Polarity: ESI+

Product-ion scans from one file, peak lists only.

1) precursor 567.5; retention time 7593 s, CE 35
big peaks [>30%]:
283.2,300.5,310.2,311.3,328.2,328.9,355.3,356.0,403.3,404.3,492.8,502.8,511.4,523.6,525.2,549.3,550.4,551.3,553.3
mid-size peaks [5-30%]:
327.4,338.4,356.9,402.3,406.2,418.4,426.1,427.4,455.3,487.8,495.1,500.9,506.8,538.7,558.6,559.8,563.0

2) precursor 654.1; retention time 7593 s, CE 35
big peaks [>30%]:
639.0,654.1
mid-size peaks [5-30%]:
541.4,597.2,598.2,635.4,636.4
small peaks [<5%]:
341.2,429.2,430.3,432.3,461.0,487.2,504.4,513.2,535.2,539.2,579.8,587.9,589.0,590.0,595.5,608.7,609.5,611.1,612.4,637.2

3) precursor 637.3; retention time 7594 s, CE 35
big peaks [>30%]:
525.3
small peaks [<5%]:
581.3

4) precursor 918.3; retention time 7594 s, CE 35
big peaks [>30%]:
674.4,730.4
mid-size peaks [5-30%]:
381.8,513.8,520.2,522.1,531.5,570.2,578.2,587.6,618.2,634.4,652.2,678.4,690.3,692.4,707.7,708.4
small peaks [<5%]:
325.7,401.6,440.1,455.6,457.8,464.1,466.3,475.7,496.2,502.2,537.8,552.2,595.6,596.3,625.8,650.4,862.5

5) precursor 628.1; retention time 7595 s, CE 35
big peaks [>30%]:
315.1,628.1
mid-size peaks [5-30%]:
310.3,332.5,334.1,348.6,378.5,413.3,456.2,458.6,471.7,483.4,492.4,501.7,516.0,518.3,522.2,541.9,544.4,547.3,553.2,555.3,563.5,571.6,572.5,573.2,584.9,609.5,610.4,611.3,613.1,614.0,617.8,618.6
small peaks [<5%]:
507.4,625.2

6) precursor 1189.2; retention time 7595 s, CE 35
big peaks [>30%]:
829.3,852.2,863.4,870.9,904.7,909.9,919.4,925.5,932.8,933.9,947.6,959.7,961.7,1010.5,1032.4,1035.8,1060.4,1096.9,1104.3,1113.0,1120.0,1131.6,1149.0,1170.8,1188.9
mid-size peaks [5-30%]:
934.5,948.7,960.6,970.7,982.3,1049.5,1050.6,1061.8,1065.1,1130.5,1175.5

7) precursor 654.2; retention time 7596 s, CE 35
big peaks [>30%]:
639.0,654.1
mid-size peaks [5-30%]:
341.2,431.9,485.4,496.7,541.3,563.8,589.7,597.2,611.5,635.7,636.6,637.5
small peaks [<5%]:
283.1,313.2,337.3,359.1,369.8,387.2,388.7,397.3,425.4,429.2,457.5,493.2,499.9,513.1,527.4,569.2,579.4,581.9,594.1,609.4,612.8,634.2

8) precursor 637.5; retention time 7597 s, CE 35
big peaks [>30%]:
525.3
mid-size peaks [5-30%]:
581.3

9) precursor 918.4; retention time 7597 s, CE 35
big peaks [>30%]:
674.3,730.4
mid-size peaks [5-30%]:
514.0,520.2,522.1,532.0,569.9,587.5,618.2,634.5,678.5,690.4,692.5,707.6,708.4
small peaks [<5%]:
325.8,381.8,458.0,464.2,466.1,475.5,496.1,513.3,530.3,531.3,552.2,578.2,586.8,620.4,643.5,650.5,652.3,656.2,731.5,862.4

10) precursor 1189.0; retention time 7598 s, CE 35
big peaks [>30%]:
667.2,833.3,869.7,876.6,894.0,894.9,904.7,905.9,907.3,922.1,932.8,933.7,947.7,950.2,960.9,961.9,995.8,1002.2,1009.7,1018.5,1025.9,1031.7,1046.0,1047.2,1054.9,1060.9,1071.0,1072.3,1075.2,1098.5,1107.6,1114.8,1120.0,1176.7,1181.5,1188.7

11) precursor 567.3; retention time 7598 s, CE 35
big peaks [>30%]:
300.9,310.2,311.3,327.4,328.0,328.9,355.0,356.0,567.0
mid-size peaks [5-30%]:
281.2,282.2,283.2,298.5,299.7,309.1,312.3,325.1,329.6,337.2,338.2,340.3,352.5,353.9,357.1,379.9,451.4,503.0,507.3,511.0,523.1,525.2,548.6,549.6,551.3,552.3,558.1

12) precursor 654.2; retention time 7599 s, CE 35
big peaks [>30%]:
597.2,638.1,639.1,654.1
mid-size peaks [5-30%]:
238.2,323.2,339.1,340.4,387.2,468.3,498.0,500.7,541.2,542.2,552.7,583.8,590.3,596.1,598.4,635.5,636.7,645.1,646.7
small peaks [<5%]:
185.8,237.0,284.3,352.7,357.6,397.4,415.3,449.8,521.2,527.3,528.8,584.7,612.0
